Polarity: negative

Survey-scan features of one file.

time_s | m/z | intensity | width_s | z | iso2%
890 | 210.820 | 1.7e1 | 8 | - | -
890 | 159.867 | 1.2e1 | 3 | - | -
890 | 715.517 | 8.1e0 | 4 | - | -
891 | 325.187 | 2.7e1 | 3 | - | -
891 | 195.807 | 2.4e1 | 5 | - | -
891 | 492.105 | 1.3e1 | 5 | - | -
891 | 421.222 | 1.2e1 | 4 | - | -
892 | 117.924 | 3.4e1 | 4 | - | -
892 | 670.502 | 2.1e1 | 6 | - | -
893 | 669.494 | 2.6e1 | 5 | - | -
893 | 326.183 | 8.0e0 | 6 | - | -
894 | 114.933 | 2.0e1 | 8 | - | -
894 | 465.330 | 3.7e1 | 5 | - | -
894 | 321.213 | 1.2e1 | 5 | - | -
895 | 102.928 | 1.4e1 | 7 | - | -
895 | 118.897 | 1.0e1 | 5 | - | -
895 | 127.876 | 8.9e0 | 4 | - | -
895 | 312.735 | 7.8e0 | 5 | - | -
895 | 293.176 | 2.4e1 | 4 | - | -
895 | 201.854 | 1.4e1 | 3 | - | -
896 | 199.852 | 3.7e1 | 5 | - | -
896 | 467.342 | 1.4e1 | 3 | - | -
896 | 479.337 | 1.1e1 | 4 | - | -
897 | 708.514 | 8.1e0 | 6 | - | -
898 | 308.747 | 1.6e1 | 9 | - | -
898 | 481.342 | 2.2e1 | 3 | - | -
899 | 174.827 | 3.4e1 | 19 | - | -
899 | 113.926 | 1.7e1 | 10 | - | -
899 | 655.420 | 1.5e1 | 5 | - | -
900 | 195.811 | 2.1e1 | 4 | - | -
900 | 114.935 | 1.9e1 | 6 | - | -
901 | 293.174 | 2.8e1 | 4 | - | -
901 | 135.896 | 1.6e1 | 6 | - | -
901 | 200.855 | 3.2e1 | 8 | - | -
901 | 310.735 | 1.7e1 | 5 | - | -
901 | 701.523 | 1.1e1 | 8 | - | -
902 | 901.692 | 2.3e1 | 4 | - | -
902 | 234.822 | 1.4e1 | 4 | - | -
902 | 160.840 | 1.5e1 | 11 | - | -
903 | 887.673 | 2.8e1 | 6 | - | -
903 | 162.842 | 2.0e1 | 8 | - | -
903 | 465.333 | 4.2e1 | 10 | - | -
903 | 125.927 | 2.1e1 | 7 | - | -
903 | 685.485 | 1.3e1 | 5 | - | -
903 | 132.867 | 7.8e0 | 5 | - | -
904 | 101.928 | 2.5e1 | 4 | - | -
904 | 466.343 | 1.7e1 | 3 | - | -
904 | 118.900 | 1.6e1 | 8 | - | -
904 | 325.180 | 2.6e1 | 4 | - | -
904 | 195.811 | 1.9e1 | 4 | - | -
904 | 699.477 | 1.8e1 | 4 | - | -
904 | 180.859 | 1.4e1 | 7 | - | -
904 | 159.869 | 1.0e1 | 3 | - | -
905 | 136.884 | 3.1e1 | 3 | - | -
905 | 293.182 | 2.5e1 | 5 | - | -
905 | 712.524 | 1.3e1 | 7 | - | -
905 | 698.488 | 1.1e1 | 3 | - | -
905 | 451.328 | 3.1e1 | 5 | - | -
905 | 314.751 | 1.9e1 | 5 | - | -
906 | 641.435 | 2.0e1 | 6 | - | -
906 | 888.697 | 1.9e1 | 2 | - | -
907 | 159.872 | 1.3e1 | 7 | - | -
907 | 656.468 | 1.0e1 | 5 | - | -
907 | 439.250 | 8.4e0 | 5 | - | -
907 | 713.169 | 2.8e1 | 6 | - | -
907 | 325.177 | 2.4e1 | 8 | - | -
907 | 114.931 | 2.2e1 | 7 | - | -
907 | 197.806 | 2.1e1 | 4 | - | -
907 | 699.504 | 1.9e1 | 5 | - | -
908 | 200.857 | 3.3e1 | 4 | - | -
908 | 293.178 | 3.3e1 | 13 | - | -
908 | 112.985 | 2.6e1 | 17 | - | -
908 | 210.818 | 2.1e1 | 4 | - | -
908 | 719.501 | 1.3e1 | 4 | - | -
908 | 120.897 | 1.0e1 | 5 | - | -
908 | 308.744 | 2.5e1 | 6 | - | -
908 | 321.217 | 1.6e1 | 10 | - | -
908 | 180.852 | 1.0e1 | 8 | - | -
908 | 695.528 | 1.0e1 | 4 | - | -
908 | 236.800 | 8.2e0 | 4 | - | -
909 | 492.097 | 2.2e1 | 5 | - | -
909 | 162.839 | 2.0e1 | 4 | - | -
909 | 667.517 | 1.1e1 | 4 | - | -
910 | 683.493 | 3.2e1 | 7 | - | -
911 | 711.491 | 2.4e1 | 5 | - | -
911 | 125.923 | 2.0e1 | 6 | - | -
911 | 457.319 | 1.4e1 | 7 | - | -
911 | 264.159 | 1.0e1 | 5 | - | -
911 | 218.815 | 1.7e1 | 3 | - | -
912 | 101.929 | 2.7e1 | 11 | - | -
912 | 113.927 | 2.3e1 | 8 | - | -
913 | 888.696 | 3.1e1 | 9 | - | -
913 | 174.827 | 3.0e1 | 7 | - | -
913 | 496.102 | 1.0e1 | 4 | - | -
913 | 208.822 | 3.0e1 | 17 | - | -
913 | 114.934 | 2.7e1 | 17 | - | -
913 | 199.804 | 1.0e1 | 10 | - | -
914 | 218.832 | 1.7e1 | 4 | - | -
914 | 168.838 | 5.3e1 | 5 | - | -
914 | 200.854 | 4.7e1 | 6 | - | -
914 | 494.097 | 3.6e1 | 10 | - | -
914 | 234.815 | 1.8e1 | 4 | - | -
914 | 184.862 | 1.3e1 | 6 | - | -
914 | 183.853 | 1.3e1 | 6 | - | -
915 | 901.672 | 4.1e1 | 7 | - | -
915 | 192.835 | 1.3e1 | 4 | - | -
915 | 102.935 | 1.1e1 | 3 | - | -
915 | 306.751 | 1.3e1 | 6 | - | -
916 | 125.931 | 2.5e1 | 13 | - | -
916 | 451.325 | 3.4e1 | 4 | - | -
916 | 495.320 | 2.4e1 | 10 | - | -
916 | 599.434 | 2.1e1 | 6 | - | -
916 | 889.699 | 1.6e1 | 7 | - | -
917 | 406.274 | 2.3e1 | 10 | - | -
917 | 208.827 | 3.0e1 | 4 | - | -
917 | 437.332 | 1.9e1 | 6 | - | -
918 | 306.744 | 1.7e1 | 8 | - | -
918 | 169.878 | 9.1e0 | 4 | - | -
918 | 697.506 | 3.0e1 | 4 | - | -
918 | 713.164 | 2.1e1 | 8 | - | -
918 | 1133.825 | 1.6e1 | 3 | - | -
919 | 641.433 | 2.9e1 | 6 | - | -
919 | 160.840 | 2.1e1 | 6 | - | -
920 | 467.315 | 3.0e1 | 4 | - | -
920 | 888.678 | 2.6e1 | 5 | - | -
920 | 144.921 | 2.2e1 | 5 | - | -
920 | 496.095 | 1.5e1 | 4 | - | -
920 | 1105.824 | 1.4e1 | 4 | - | -
920 | 714.159 | 1.3e1 | 5 | - | -
921 | 902.679 | 3.5e1 | 12 | - | -
921 | 669.505 | 3.2e1 | 4 | - | -
921 | 102.937 | 1.1e1 | 5 | - | -
921 | 123.905 | 1.3e1 | 6 | - | -
922 | 210.822 | 2.6e1 | 12 | - | -
922 | 507.387 | 1.8e1 | 4 | - | -
922 | 199.801 | 1.5e1 | 4 | - | -
923 | 200.856 | 5.3e1 | 10 | - | -
923 | 168.836 | 3.3e1 | 12 | - | -
923 | 195.810 | 2.3e1 | 10 | - | -
923 | 125.873 | 8.3e0 | 8 | - | -
923 | 642.435 | 1.4e1 | 4 | - | -
924 | 125.926 | 2.8e1 | 10 | - | -
924 | 731.477 | 9.1e0 | 7 | - | -
925 | 481.335 | 3.2e1 | 8 | - | -
925 | 496.108 | 1.5e1 | 4 | - | -
925 | 465.329 | 4.5e1 | 22 | - | -
925 | 494.107 | 4.1e1 | 12 | - | -
925 | 479.370 | 3.9e1 | 9 | - | -
926 | 216.852 | 3.5e1 | 16 | - | -
926 | 367.231 | 2.1e1 | 5 | - | -
926 | 118.899 | 1.3e1 | 12 | - | -
926 | 101.930 | 2.9e1 | 6 | - | -
927 | 132.867 | 1.3e1 | 8 | - | -
927 | 669.500 | 4.1e1 | 7 | - | -
928 | 495.106 | 1.7e1 | 4 | - | -
928 | 480.363 | 1.3e1 | 4 | - | -
928 | 200.851 | 4.7e1 | 7 | - | -
928 | 136.893 | 3.8e1 | 5 | - | -
928 | 219.840 | 2.3e1 | 5 | - | -
928 | 482.328 | 1.2e1 | 4 | - | -
928 | 153.871 | 9.5e0 | 8 | - | -
929 | 293.180 | 3.2e1 | 5 | - | -
929 | 904.704 | 1.7e1 | 3 | - | -
929 | 483.340 | 3.6e1 | 3 | - | -
930 | 452.329 | 1.5e1 | 7 | - | -
930 | 846.612 | 1.6e1 | 7 | - | -
931 | 494.100 | 4.5e1 | 4 | - | -
931 | 496.104 | 2.6e1 | 10 | - | -
931 | 208.824 | 2.4e1 | 5 | - | -
931 | 685.500 | 2.3e1 | 4 | - | -
931 | 917.669 | 2.0e1 | 7 | - | -
932 | 471.339 | 1.7e1 | 6 | - | -
932 | 310.746 | 1.9e1 | 5 | - | -
933 | 888.689 | 5.3e1 | 12 | - | -
933 | 113.926 | 2.4e1 | 20 | - | -
933 | 174.863 | 1.3e1 | 5 | - | -
933 | 112.983 | 3.9e1 | 25 | - | -
933 | 495.115 | 2.0e1 | 5 | - | -
933 | 752.292 | 1.2e1 | 7 | - | -
934 | 699.493 | 2.2e1 | 5 | - | -
934 | 496.325 | 1.1e1 | 7 | - | -
934 | 293.175 | 3.4e1 | 5 | - | -
934 | 125.872 | 1.1e1 | 4 | - | -
935 | 467.323 | 3.2e1 | 6 | - | -
935 | 210.823 | 2.3e1 | 5 | - | -
935 | 713.496 | 2.3e1 | 5 | - | -
935 | 135.894 | 1.6e1 | 6 | - | -
935 | 466.343 | 1.5e1 | 6 | - | -
935 | 118.898 | 9.1e0 | 5 | - | -
935 | 916.663 | 9.1e0 | 5 | - | -
935 | 684.518 | 2.8e1 | 5 | - | -
935 | 572.420 | 2.5e1 | 8 | - | -
935 | 1106.824 | 1.5e1 | 7 | - | -
935 | 1135.840 | 1.1e1 | 4 | - | -
935 | 805.597 | 1.0e1 | 4 | - | -
935 | 197.854 | 9.7e0 | 4 | - | -
936 | 451.328 | 3.6e1 | 8 | - | -
936 | 144.925 | 2.4e1 | 8 | - | -
936 | 629.437 | 2.2e1 | 12 | - | -
936 | 127.869 | 1.1e1 | 9 | - | -
936 | 208.828 | 2.6e1 | 5 | - | -
937 | 451.338 | 3.7e1 | 5 | - | -
937 | 641.409 | 2.4e1 | 6 | - | -
937 | 199.803 | 2.2e1 | 10 | - | -
937 | 846.627 | 2.0e1 | 3 | - | -
938 | 113.924 | 2.6e1 | 4 | - | -
938 | 713.196 | 2.2e1 | 5 | - | -
938 | 195.812 | 3.5e1 | 15 | - | -
938 | 697.489 | 3.4e1 | 4 | - | -
938 | 125.927 | 2.6e1 | 21 | - | -
938 | 486.281 | 1.5e1 | 3 | - | -
939 | 234.814 | 2.4e1 | 6 | - | -
939 | 425.263 | 2.1e1 | 5 | - | -
939 | 682.523 | 1.3e1 | 5 | - | -
939 | 496.336 | 7.1e0 | 4 | - | -
940 | 136.892 | 4.1e1 | 6 | - | -
940 | 845.600 | 3.2e1 | 4 | - | -
940 | 699.494 | 2.4e1 | 4 | - | -
940 | 917.672 | 1.8e1 | 7 | - | -
940 | 183.856 | 1.1e1 | 6 | - | -
940 | 714.189 | 1.0e1 | 7 | - | -
941 | 684.498 | 3.4e1 | 4 | - | -
941 | 697.501 | 3.3e1 | 4 | - | -
941 | 465.337 | 5.0e1 | 4 | - | -
941 | 208.822 | 2.9e1 | 11 | - | -
941 | 210.819 | 1.7e1 | 9 | - | -
942 | 199.801 | 3.0e1 | 4 | - | -
942 | 144.918 | 2.6e1 | 5 | - | -
942 | 172.829 | 1.8e1 | 3 | - | -
942 | 406.274 | 3.0e1 | 13 | - | -
942 | 669.496 | 3.0e1 | 5 | - | -
942 | 153.871 | 1.3e1 | 8 | - | -
942 | 206.828 | 9.1e0 | 6 | - | -
943 | 496.099 | 2.5e1 | 3 | - | -
943 | 1133.808 | 1.8e1 | 4 | - | -
944 | 959.608 | 2.8e1 | 5 | 1 | -
944 | 272.789 | 9.1e0 | 5 | - | -
944 | 667.500 | 3.6e1 | 4 | - | -
944 | 293.174 | 3.2e1 | 13 | - | -
944 | 264.168 | 1.6e1 | 3 | - | -
945 | 112.982 | 4.2e1 | 3 | - | -
945 | 216.850 | 2.5e1 | 22 | - | -
945 | 739.508 | 1.4e1 | 3 | - | -
945 | 493.372 | 1.4e1 | 5 | - | -
945 | 170.831 | 3.1e1 | 6 | - | -
945 | 727.509 | 1.6e1 | 4 | - | -
945 | 573.426 | 1.4e1 | 5 | - | -
946 | 628.437 | 3.9e1 | 4 | - | -
946 | 437.347 | 2.4e1 | 3 | - | -
946 | 102.928 | 1.3e1 | 6 | - | -
946 | 221.840 | 2.7e1 | 3 | - | -
946 | 114.936 | 2.6e1 | 6 | - | -
947 | 509.329 | 4.5e1 | 4 | - | -
947 | 174.829 | 1.4e1 | 9 | - | -
947 | 572.434 | 2.8e1 | 4 | 1 | -
947 | 144.922 | 2.7e1 | 9 | - | -
947 | 904.667 | 2.6e1 | 5 | - | -
947 | 1106.810 | 2.4e1 | 10 | - | -
948 | 199.799 | 2.4e1 | 7 | - | -
948 | 168.834 | 2.1e1 | 11 | - | -
948 | 123.903 | 1.3e1 | 9 | - | -
948 | 306.746 | 1.3e1 | 4 | - | -
948 | 219.842 | 3.5e1 | 5 | - | -
948 | 164.834 | 2.8e1 | 8 | - | -
948 | 114.932 | 2.6e1 | 12 | - | -
948 | 889.688 | 2.4e1 | 3 | - | -
948 | 739.461 | 1.4e1 | 6 | - | -
948 | 614.396 | 1.1e1 | 4 | - | -
949 | 915.682 | 3.2e1 | 9 | - | -
949 | 670.499 | 1.7e1 | 4 | - | -
949 | 493.112 | 2.5e1 | 5 | - | -
950 | 925.207 | 2.3e1 | 8 | - | -
950 | 606.175 | 1.6e1 | 4 | - | -
950 | 859.605 | 1.4e1 | 5 | - | -
950 | 125.930 | 3.2e1 | 5 | - | -
950 | 219.839 | 3.1e1 | 3 | - | -
950 | 144.919 | 3.0e1 | 2 | - | -
950 | 713.168 | 2.8e1 | 7 | 3 | -
950 | 831.616 | 2.7e1 | 3 | - | -
950 | 442.155 | 1.8e1 | 4 | - | -
950 | 125.872 | 1.6e1 | 2 | - | -
950 | 712.555 | 1.2e1 | 8 | - | -
951 | 685.512 | 3.0e1 | 4 | 1 | -
951 | 714.179 | 1.7e1 | 6 | - | -
952 | 846.621 | 3.3e1 | 8 | - | -
952 | 1028.532 | 1.9e1 | 4 | - | -
952 | 482.331 | 1.8e1 | 5 | - | -
952 | 485.275 | 4.1e1 | 6 | - | -
952 | 234.818 | 2.8e1 | 5 | - | -
952 | 509.336 | 1.8e1 | 8 | - | -
952 | 1107.803 | 1.7e1 | 4 | - | -
952 | 461.374 | 1.2e1 | 5 | - | -
953 | 153.870 | 2.5e1 | 6 | - | -
953 | 306.741 | 1.4e1 | 4 | - | -
953 | 701.508 | 5.1e1 | 14 | 1 | -
953 | 219.844 | 3.9e1 | 4 | - | -
953 | 118.901 | 1.4e1 | 7 | - | -
954 | 926.222 | 2.2e1 | 3 | - | -
954 | 698.514 | 1.6e1 | 4 | - | -
954 | 241.789 | 1.5e1 | 8 | - | -
954 | 218.819 | 1.5e1 | 9 | - | -
954 | 1027.542 | 1.3e1 | 7 | - | -
954 | 127.871 | 1.2e1 | 3 | - | -
954 | 272.789 | 1.2e1 | 5 | - | -
955 | 888.675 | 5.1e1 | 3 | - | -
955 | 199.800 | 3.8e1 | 6 | - | -
955 | 669.507 | 4.6e1 | 8 | 1 | -
955 | 234.821 | 3.2e1 | 5 | - | -
956 | 454.340 | 2.5e1 | 6 | - | -
956 | 144.923 | 2.5e1 | 6 | - | -
956 | 628.437 | 2.2e1 | 2 | - | -
956 | 325.187 | 2.1e1 | 4 | - | -
956 | 493.110 | 1.3e1 | 3 | - | -
956 | 310.733 | 1.1e1 | 4 | - | -
956 | 406.269 | 2.6e1 | 5 | - | -
956 | 170.835 | 2.2e1 | 13 | - | -
957 | 293.177 | 3.1e1 | 10 | - | -
957 | 711.507 | 2.4e1 | 6 | - | -
957 | 714.164 | 1.6e1 | 4 | - | -
957 | 184.862 | 1.9e1 | 4 | - | -
958 | 889.696 | 2.6e1 | 7 | - | -
958 | 557.452 | 1.1e1 | 4 | - | -
958 | 1107.849 | 1.7e1 | 6 | - | -
958 | 135.893 | 1.7e1 | 5 | - | -
958 | 712.511 | 1.3e1 | 5 | - | -
959 | 395.284 | 4.9e1 | 5 | - | -
959 | 499.365 | 2.7e1 | 5 | - | -
959 | 321.220 | 2.0e1 | 3 | - | -
959 | 693.558 | 1.5e1 | 4 | - | -
959 | 628.463 | 1.4e1 | 5 | - | -
959 | 913.564 | 1.1e1 | 4 | - | -
959 | 495.327 | 4.1e1 | 4 | - | -
960 | 697.497 | 4.7e1 | 6 | - | -
960 | 114.934 | 2.1e1 | 17 | - | -
960 | 781.375 | 2.7e1 | 4 | - | -
960 | 613.436 | 1.3e1 | 3 | - | -
960 | 407.264 | 1.3e1 | 4 | - | -
960 | 283.785 | 1.3e1 | 7 | - | -
961 | 1026.543 | 2.3e1 | 3 | - | -
961 | 433.344 | 1.2e1 | 6 | - | -
961 | 113.925 | 2.9e1 | 31 | - | -
961 | 496.327 | 1.3e1 | 6 | - | -
962 | 1105.831 | 4.1e1 | 7 | - | -
962 | 1133.822 | 3.2e1 | 3 | 1 | -
962 | 234.817 | 3.1e1 | 8 | - | -
962 | 713.180 | 2.9e1 | 9 | - | -
962 | 249.150 | 1.0e1 | 6 | - | -
962 | 406.263 | 2.8e1 | 3 | - | -
962 | 772.414 | 2.7e1 | 4 | - | -
962 | 726.451 | 6.1e0 | 5 | - | -
963 | 482.337 | 2.2e1 | 3 | - | -
963 | 125.874 | 1.7e1 | 8 | - | -
963 | 671.478 | 1.9e1 | 7 | - | -
963 | 123.906 | 1.7e1 | 9 | - | -
964 | 479.357 | 2.5e1 | 3 | - | -
964 | 153.868 | 2.5e1 | 13 | - | -
964 | 425.376 | 2.4e1 | 4 | - | -
964 | 671.505 | 1.9e1 | 3 | - | -
965 | 424.375 | 4.7e1 | 7 | - | -
965 | 492.103 | 3.1e1 | 3 | - | -
965 | 698.500 | 2.2e1 | 8 | - | -
965 | 127.869 | 1.5e1 | 10 | - | -
965 | 424.366 | 4.2e1 | 4 | - | -
965 | 1028.540 | 1.8e1 | 4 | - | -
965 | 924.665 | 1.5e1 | 5 | - | -
966 | 1134.807 | 3.9e1 | 6 | - | -
966 | 201.848 | 2.8e1 | 7 | - | -
966 | 125.894 | 1.7e1 | 6 | - | -
967 | 485.279 | 5.0e1 | 8 | - | -
967 | 144.922 | 3.8e1 | 15 | - | -
967 | 509.321 | 1.7e1 | 3 | - | -
967 | 495.116 | 1.1e1 | 5 | - | -
967 | 117.924 | 5.0e1 | 25 | - | -
968 | 136.891 | 5.0e1 | 35 | - | -
968 | 1026.547 | 2.8e1 | 3 | - | -
968 | 681.494 | 2.8e1 | 4 | - | -
968 | 775.396 | 2.7e1 | 3 | - | -
968 | 781.383 | 1.6e1 | 7 | - | -
968 | 492.106 | 3.5e1 | 17 | - | -
968 | 135.895 | 1.9e1 | 6 | - | -
968 | 407.269 | 1.7e1 | 7 | - | -
968 | 1077.811 | 1.0e1 | 3 | - | -
969 | 1106.817 | 4.5e1 | 10 | - | -
969 | 321.217 | 1.7e1 | 5 | - | -
969 | 714.483 | 1.6e1 | 4 | - | -
969 | 991.571 | 1.5e1 | 3 | - | -
969 | 926.674 | 7.1e0 | 3 | - | -
969 | 293.176 | 2.8e1 | 3 | - | -
969 | 754.395 | 1.0e1 | 4 | - | -
970 | 780.392 | 2.5e1 | 3 | - | -
970 | 141.870 | 1.6e1 | 4 | - | -
970 | 714.189 | 1.4e1 | 6 | - | -
970 | 703.489 | 8.1e0 | 6 | - | -
970 | 485.272 | 3.1e1 | 4 | - | -
970 | 916.679 | 3.0e1 | 6 | - | -
970 | 777.405 | 1.7e1 | 5 | - | -
971 | 468.324 | 3.3e1 | 6 | - | -
971 | 101.930 | 3.2e1 | 13 | - | -
971 | 889.698 | 2.8e1 | 11 | - | -
971 | 483.340 | 1.8e1 | 3 | - | -
